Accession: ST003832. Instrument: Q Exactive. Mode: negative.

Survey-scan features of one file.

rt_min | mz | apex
8.86 | 332.076 | 4.6e4
8.86 | 277.038 | 4.4e4
8.86 | 293.041 | 4.4e4
8.86 | 329.016 | 4.3e4
8.86 | 293.033 | 4.3e4
8.86 | 352.041 | 4.2e4
8.86 | 372.051 | 4.1e4
8.88 | 357.068 | 2.0e5
8.88 | 255.233 | 3.6e5
8.88 | 134.989 | 1.9e5
8.88 | 381.049 | 1.7e5
8.88 | 423.040 | 1.4e5
8.88 | 160.025 | 1.4e5
8.88 | 114.056 | 1.2e5
8.88 | 666.114 | 1.2e5
8.88 | 233.067 | 1.1e5
8.88 | 185.112 | 1.0e5
8.88 | 387.079 | 9.9e4
8.88 | 148.022 | 8.6e4
8.88 | 96.009 | 8.2e4
8.88 | 100.004 | 8.2e4
8.88 | 159.067 | 7.4e4
8.88 | 81.046 | 7.1e4
8.88 | 171.067 | 7.1e4
8.88 | 127.040 | 6.9e4
8.88 | 162.041 | 6.5e4
8.88 | 149.034 | 6.3e4
8.88 | 269.015 | 6.2e4
8.88 | 154.088 | 5.8e4
8.88 | 229.036 | 5.4e4
8.88 | 233.155 | 5.2e4
8.88 | 94.982 | 4.9e4
8.88 | 412.079 | 4.5e4
8.90 | 368.089 | 1.6e5
8.91 | 331.073 | 2.7e5
8.91 | 166.055 | 2.6e5
8.91 | 419.068 | 2.4e5
8.91 | 378.099 | 1.8e5
8.91 | 382.066 | 1.8e5
8.91 | 88.988 | 1.3e5
